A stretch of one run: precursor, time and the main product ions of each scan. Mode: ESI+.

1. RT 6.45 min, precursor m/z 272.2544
strong (>30%): 123.1138 142.1212 211.2148 213.7871 223.7992 249.1637 254.2459 255.2339 256.2324 270.3120

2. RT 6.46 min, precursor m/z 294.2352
strong (>30%): 135.1174 150.8062 153.1248 158.9674 176.9660 179.1445 183.1432 214.9032 231.1899 277.2133

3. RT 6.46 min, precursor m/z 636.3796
strong (>30%): 365.1354
medium (5-30%): 197.1071 223.1327 232.1351 253.1918 301.1789 366.1349 632.6877 633.3258 634.3653

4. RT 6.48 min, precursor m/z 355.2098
strong (>30%): 107.0707 187.0293 313.2805
medium (5-30%): 108.0739 124.9892 200.1309 202.0756 275.0833 293.1197 337.2880

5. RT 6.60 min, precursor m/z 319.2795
strong (>30%): 151.0975 152.1389 169.1949 255.1403 292.1292 301.2516 302.9364 303.2413 317.1253 317.2079

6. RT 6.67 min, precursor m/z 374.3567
strong (>30%): 254.2476 259.7901 263.2534 311.0124 321.1965 339.3432 356.3511 357.3527 372.1625 372.2815

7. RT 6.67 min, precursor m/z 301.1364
strong (>30%): 93.0741 169.1120 171.0093 178.0480 189.0212 245.0771 245.2302 253.2489 254.3047 257.7665

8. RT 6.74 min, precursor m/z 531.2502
strong (>30%): 451.3647 531.2572
medium (5-30%): 151.0287 199.9790 283.1747 372.1395 452.3679 467.1543 512.9471 529.3605

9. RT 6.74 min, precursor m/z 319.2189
strong (>30%): 107.0830 166.1691 277.2134 291.0822 299.3269 315.8505 316.9551 317.2087

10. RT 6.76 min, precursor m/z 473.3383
strong (>30%): 143.0887 185.1312 197.0542 309.2811 394.7384 412.1963 427.2956 470.2053 470.9397 471.2970

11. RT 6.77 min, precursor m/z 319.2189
strong (>30%): 319.2236
medium (5-30%): 151.0973 241.0067 261.1201 264.1715 282.7151 287.0116 317.1996 317.3062 317.6750

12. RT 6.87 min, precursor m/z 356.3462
strong (>30%): 338.3405
medium (5-30%): 163.0765 281.9356 308.3385 332.3060 336.7874 339.2177 339.3456 340.3417 356.3456

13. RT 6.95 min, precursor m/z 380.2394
strong (>30%): 380.2437
medium (5-30%): 221.1304 277.0941 323.1971 369.7550 378.3297
weak (<5%): 310.2091 347.7232 377.2597 378.2390

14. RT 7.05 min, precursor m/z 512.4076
strong (>30%): 133.0874 181.1178 221.1434 475.8060 495.3912 496.3793 509.2871 509.7943
medium (5-30%): 145.0186 223.1653

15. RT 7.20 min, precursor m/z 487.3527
strong (>30%): 144.0784 193.1178 255.2278 279.9809 289.1161 295.1065 336.2181 352.3221 362.9856 481.6552

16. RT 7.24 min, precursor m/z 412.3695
strong (>30%): 122.1046 210.9565 213.1709 291.1708 311.2970 312.2981 383.2605 391.1129 395.3735 409.7110

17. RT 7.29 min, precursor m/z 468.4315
strong (>30%): 301.2447 311.2955 361.2357 376.1743 385.4414 427.2057 465.2807 466.2901 466.7716 468.4366

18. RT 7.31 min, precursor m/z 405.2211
strong (>30%): 325.2696 326.2755
medium (5-30%): 123.0388 129.0177 129.0516 217.0329 226.9249 283.2694 326.2224 363.1975

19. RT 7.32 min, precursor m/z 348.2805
strong (>30%): 151.0950 165.1855 171.1866 196.8671 222.1915 239.1318 277.9266 308.6760 314.6775 327.7290

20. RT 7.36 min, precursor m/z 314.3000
strong (>30%): 109.1192 117.0660 149.0610 188.1765 203.0473 267.1754 298.2844 312.1542 312.2550 312.3618

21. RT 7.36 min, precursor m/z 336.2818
strong (>30%): 157.0834 225.1381 257.2203 275.2880 288.2265 308.7140 308.8924 316.2219 334.2447 336.2846

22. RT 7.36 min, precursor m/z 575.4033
strong (>30%): 151.1045 199.1691 303.1891 319.1806 363.1445 397.3450 417.2788 517.5643 554.0008 557.3038

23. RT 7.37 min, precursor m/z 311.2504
strong (>30%): 143.1123 145.0978 175.1438 178.1675 186.8111 233.1855 257.1948 267.1754 275.2893 286.1017

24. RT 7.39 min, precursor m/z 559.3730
strong (>30%): 111.0803 193.1177 235.1318 367.2297 369.2922 411.1945 424.0555 425.1792 497.8550 557.3980

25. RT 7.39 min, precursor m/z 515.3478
strong (>30%): 203.1438 326.0913 331.2874 348.7744 365.1197 391.3487 442.1640 445.3295 513.3572 515.3508

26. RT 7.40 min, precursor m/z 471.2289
strong (>30%): 471.2353
medium (5-30%): 108.9966 235.9719 289.2006 305.2513 367.2678 391.3368 410.3030 433.7295 446.2456

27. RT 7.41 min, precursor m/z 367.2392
strong (>30%): 365.1358
medium (5-30%): 240.2347 274.1137 283.1468 293.2921 295.8831 324.3217 335.3062 354.2374 367.2445

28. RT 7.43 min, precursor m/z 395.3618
strong (>30%): 118.0717 121.0992 133.0984 145.1027 161.1279 184.1223 280.2639 310.7247 313.3264 377.3258

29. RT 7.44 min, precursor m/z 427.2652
strong (>30%): 151.0948 347.3148 425.2835
medium (5-30%): 95.0857 133.0848 152.1045 307.7497 348.3179 385.3163 425.2063

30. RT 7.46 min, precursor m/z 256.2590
strong (>30%): 142.0620 147.0995 149.1270 179.2319 242.1450
medium (5-30%): 139.1379 178.9841

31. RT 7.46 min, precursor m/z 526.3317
strong (>30%): 523.8642 524.3602
medium (5-30%): 156.0499 198.9923 287.1802 417.2343 459.4048 471.2350 507.3729 515.3448

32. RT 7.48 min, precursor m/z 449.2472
strong (>30%): 369.2973
medium (5-30%): 133.1053 316.0347 363.2777 370.3011 406.3097 423.1668 447.2598 447.3271 449.2506

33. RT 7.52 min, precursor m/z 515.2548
strong (>30%): 142.9368 156.0803 261.1011 279.2362 308.2677 446.2849 449.3512 482.3073 513.2014 513.3823

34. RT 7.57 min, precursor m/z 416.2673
strong (>30%): 113.0588 142.0572 184.0738 196.9173 291.1876 314.2291 318.7044 405.2802 414.2981 414.3289

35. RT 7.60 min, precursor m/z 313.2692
strong (>30%): 149.0571 161.0948 249.1538 311.1664
medium (5-30%): 91.0572 98.9414 137.9942 211.1785 214.1419 313.2653

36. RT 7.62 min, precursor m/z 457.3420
strong (>30%): 395.3252 423.3747 454.3275 455.3308 457.3477
medium (5-30%): 127.1097 191.1844 203.1378 347.7413 447.7051

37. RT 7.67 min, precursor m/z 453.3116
strong (>30%): 453.3178
medium (5-30%): 133.0915 154.0079 226.9426 332.1429 384.1962 391.1085 397.3842 451.3100 451.7959

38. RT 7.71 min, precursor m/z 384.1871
strong (>30%): 175.1174 217.1968 237.1166 242.2006 272.0686 337.2112 366.3642 368.3861 369.1964 370.0535

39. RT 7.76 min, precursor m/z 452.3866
strong (>30%): 113.1116 133.0797 164.9960 208.1240 239.1472 304.7574 396.4599 435.3625 436.3673 446.2831

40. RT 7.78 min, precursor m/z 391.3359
strong (>30%): 133.0826 195.1223 285.2805 325.2678
medium (5-30%): 142.9908 156.1790 303.2823 371.7206 389.3857 389.4132

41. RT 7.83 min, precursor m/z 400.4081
strong (>30%): 400.4139
medium (5-30%): 84.8976 152.1093 171.1377 281.2242 346.8403 350.2477 380.3896 382.4051 383.4079

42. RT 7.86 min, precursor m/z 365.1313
strong (>30%): 125.1316 158.9548 226.9544 240.1666 263.1757 293.8766 336.1629 343.1913 350.2327 363.2847

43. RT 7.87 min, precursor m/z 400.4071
strong (>30%): 85.8743 177.1144 301.1548 311.1810 352.4042 364.4004 382.4074 395.3394
medium (5-30%): 245.0588 283.2606

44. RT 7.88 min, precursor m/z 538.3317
strong (>30%): 227.1315 373.8885 389.6888 438.2761 500.8081 502.1675 514.8150 514.9762 515.3214 536.3126

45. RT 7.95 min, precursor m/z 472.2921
strong (>30%): 170.0274 171.1714 245.2865 316.2941 404.7778 410.4362 435.8574 464.0640 469.4466 470.7339

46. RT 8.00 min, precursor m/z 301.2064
strong (>30%): 258.2515 259.2480 276.2721
medium (5-30%): 111.1180 136.1768 164.1528 179.1731 198.0527 227.0685 233.1491

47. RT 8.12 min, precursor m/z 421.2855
strong (>30%): 421.2918
medium (5-30%): 142.9386 206.0447 259.2385 284.9279 286.0478 309.7921 370.7009 405.3570 419.2979

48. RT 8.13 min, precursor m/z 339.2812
strong (>30%): 339.2861
medium (5-30%): 337.1044 337.2104
weak (<5%): 109.1046 111.0068 164.8503 177.1434 205.0316 248.1184 321.9529

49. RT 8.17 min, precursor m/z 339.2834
strong (>30%): 186.2186 337.1034 339.2854
medium (5-30%): 159.9854 160.0886 198.1873 206.2105 252.8658 292.1154 337.1965

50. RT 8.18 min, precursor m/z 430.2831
strong (>30%): 430.2893
weak (<5%): 90.9778 177.1120 199.1189 221.1367 365.1620 370.9507 411.3645 427.3576 428.2928

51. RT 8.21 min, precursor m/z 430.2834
strong (>30%): 430.2879
medium (5-30%): 157.0861 192.1125 294.9348 307.1812 311.2963 362.9297 389.2974 419.2957 427.3611

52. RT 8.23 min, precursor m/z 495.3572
strong (>30%): 149.8911 226.9497 381.2903 382.3158 412.0871 423.8712 485.0947 493.3088 493.3582 493.8054

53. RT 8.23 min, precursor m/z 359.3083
strong (>30%): 123.1315 226.9547 249.2493 251.2291 267.2682 299.2032 337.8039 341.2994
medium (5-30%): 107.0419 359.3128

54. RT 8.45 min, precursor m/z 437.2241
strong (>30%): 437.2284
medium (5-30%): 261.8691
weak (<5%): 160.8143 189.8891 305.2400 312.8677 326.2306 410.1568 416.9607 422.1628

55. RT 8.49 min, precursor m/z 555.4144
strong (>30%): 127.9980 141.0960 155.1812 420.8831 429.0137 509.6699 509.9735 552.3438 553.2061 553.3746

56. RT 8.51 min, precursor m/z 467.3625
strong (>30%): 467.3681
medium (5-30%): 197.1634 307.3173 326.9837 357.2035 423.3319 424.3272 464.8012 465.2930 465.3541

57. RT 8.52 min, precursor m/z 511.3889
strong (>30%): 511.3934
medium (5-30%): 124.0388 127.0360 152.1047 269.3045 402.2001 465.7021 474.3191 494.3402 509.3268

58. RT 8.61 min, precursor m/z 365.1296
strong (>30%): 139.1097 226.9541 243.0999 250.1828 294.9493 320.8686 323.2975 349.2765 363.1790 363.3421

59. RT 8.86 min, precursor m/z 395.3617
strong (>30%): 395.3642
medium (5-30%): 99.8622 105.0699 109.1067 131.0829 134.1081 145.0996 151.1485 182.0860 205.2026

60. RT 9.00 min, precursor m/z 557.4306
strong (>30%): 75.9220 111.1180 132.0533 226.9395 332.8069 352.8862 411.2387 491.3463 528.4795 531.6606

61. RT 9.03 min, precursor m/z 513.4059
strong (>30%): 513.4106
medium (5-30%): 147.0633 226.9698 243.9386 311.0408 362.9326 383.2214 509.8643 510.5356 511.3867

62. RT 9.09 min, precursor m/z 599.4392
strong (>30%): 193.0377 210.9941 226.9463 430.8290 455.3188 501.3477 564.3654 576.0331 584.3751 597.4187

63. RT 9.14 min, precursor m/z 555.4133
strong (>30%): 128.9543 244.1624 281.9358 331.8638 348.9901 484.3496 485.3258 522.4391 553.3824 553.6265

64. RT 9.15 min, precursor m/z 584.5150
strong (>30%): 227.1999 255.2287 256.2329 582.3992 582.8936 584.5234
medium (5-30%): 107.0522 226.9504 283.2608 566.1774

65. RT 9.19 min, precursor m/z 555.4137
strong (>30%): 90.9796 216.9243 226.9697 351.0345 468.0024 492.3459 508.6829 523.3541 547.0988 553.8654

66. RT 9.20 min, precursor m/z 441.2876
strong (>30%): 226.9517 290.0747 298.3430 305.1471 306.1806 306.9438 323.2474 396.6705 398.9531 439.5082

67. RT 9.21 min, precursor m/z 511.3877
strong (>30%): 511.3942
medium (5-30%): 419.2202 441.2886 468.3593 486.7346 507.2423 508.3636 509.8501
weak (<5%): 509.3469 509.5681

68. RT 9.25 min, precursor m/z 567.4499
strong (>30%): 226.9509 294.9375 362.9303 430.9124 443.2950 516.8903 561.3336 565.3463 565.8540
medium (5-30%): 354.1028

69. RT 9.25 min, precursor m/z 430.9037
strong (>30%): 226.9513
medium (5-30%): 158.9641 227.9580 294.9407 311.2938 311.3392 362.9259 363.9305 365.1516 429.3320

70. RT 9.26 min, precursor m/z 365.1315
strong (>30%): 365.1357
medium (5-30%): 132.9859 158.9654 226.9500
weak (<5%): 159.9654 184.8878 227.0177 243.1496 244.1096 327.9667

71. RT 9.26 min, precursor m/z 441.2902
strong (>30%): 226.9518 291.0349 306.8985 361.1034 394.2443 409.2195 420.3871 438.4949 439.3062 439.5039

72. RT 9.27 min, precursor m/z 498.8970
strong (>30%): 226.9488 362.9256 430.9189 497.3425
medium (5-30%): 158.9649 294.9371 320.8612 363.9277 431.9182 497.3088

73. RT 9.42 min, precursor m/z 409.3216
strong (>30%): 205.2128 226.9460 273.0583 344.7285 366.1512 366.7734 406.7239 407.3263 409.3242
medium (5-30%): 407.3528

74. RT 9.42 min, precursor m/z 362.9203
strong (>30%): 158.9625 226.9489
medium (5-30%): 130.9500 165.0486 167.9095 190.9898 206.0948 243.1013 360.9116 361.2482

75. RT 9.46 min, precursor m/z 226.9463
strong (>30%): 90.9764 150.0906 158.9604 159.9622 209.1518 211.1137
medium (5-30%): 184.0997

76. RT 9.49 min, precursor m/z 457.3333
strong (>30%): 145.0171 219.9066 233.1443 233.1656 267.2231 320.8592 345.2986 383.4562 419.3931 455.4471

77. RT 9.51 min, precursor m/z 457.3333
strong (>30%): 120.9970 185.9295 215.2324 218.0980 233.1476 252.9331 345.2996 424.3462 455.4536
medium (5-30%): 226.9583

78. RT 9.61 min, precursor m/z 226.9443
strong (>30%): 90.9814 158.9639 186.0828
medium (5-30%): 140.9893 225.1023

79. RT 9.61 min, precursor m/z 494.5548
strong (>30%): 226.9528 270.3142 362.9261 386.1919
medium (5-30%): 153.0928 191.0158 217.1528 268.1066 478.4607 492.4207

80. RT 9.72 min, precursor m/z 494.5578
strong (>30%): 494.5647
medium (5-30%): 156.9192 158.9653 226.9521 268.2997 270.3146 271.3200 379.8864 426.4576 492.1792

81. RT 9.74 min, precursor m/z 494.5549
strong (>30%): 123.8568 222.8739 226.9544 269.3005 270.3157 271.3144 362.9370 450.3918 480.8029 492.8310

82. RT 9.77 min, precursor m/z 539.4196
strong (>30%): 539.4259
medium (5-30%): 200.9559 370.8294 442.8944 536.5649 536.6251 536.7311 537.3805 537.8291 537.8660

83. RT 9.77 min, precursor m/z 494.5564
strong (>30%): 494.5622
medium (5-30%): 100.0747 180.9858 183.0480 226.9498 227.2894 242.2893 271.3084 452.1532 455.9447

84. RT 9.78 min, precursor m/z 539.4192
strong (>30%): 539.4257
medium (5-30%): 264.9377 536.3625
weak (<5%): 153.0431 503.5138 535.7734 536.5859 537.3456 537.4009 537.5727

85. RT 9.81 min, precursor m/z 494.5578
strong (>30%): 494.5648
medium (5-30%): 117.0187 126.0328 158.9725 178.9149 226.9514 228.9711 270.3182 362.9294 430.9092

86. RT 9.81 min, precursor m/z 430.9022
strong (>30%): 226.9514
medium (5-30%): 92.9839 158.9651 162.9852 196.0496 227.2366 227.9483 311.2911 362.9226 429.3181

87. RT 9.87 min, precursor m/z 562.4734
strong (>30%): 226.9489 362.9267 430.9083 562.4750
medium (5-30%): 158.9548 294.9362 546.8051 547.5966 559.3677 559.4671

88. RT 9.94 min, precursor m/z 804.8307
strong (>30%): 226.9501 498.9011 566.8810 634.8785 711.7737 770.8381 770.8758 774.2212 801.5153 802.4582

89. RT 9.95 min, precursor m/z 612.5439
strong (>30%): 236.0327 242.9164 255.2179 285.2670 307.3159 311.2932 362.9242 572.6213 610.5359 612.5497

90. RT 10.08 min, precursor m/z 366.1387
strong (>30%): 242.1079 244.9655 275.9392 280.2074 321.2074 339.1992

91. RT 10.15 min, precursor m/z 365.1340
strong (>30%): 365.1360
medium (5-30%): 140.9089 159.9677 185.0470 226.9545 308.3469

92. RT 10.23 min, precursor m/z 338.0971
strong (>30%): 225.1065 246.9267 247.0893 272.9396 285.0769 296.1477 318.8795 321.3223 326.8762 327.9710

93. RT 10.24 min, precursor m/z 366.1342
strong (>30%): 205.1897 286.2240 320.8765 327.9566 366.1290

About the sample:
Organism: Homo sapiens
Instrument: maXis
Sample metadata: extract: ethanol-water (1:1); material: skin swab; clinical group: healthy; method: electrospray ionization (positive), C18 reverse phase, maXis Impact
Study: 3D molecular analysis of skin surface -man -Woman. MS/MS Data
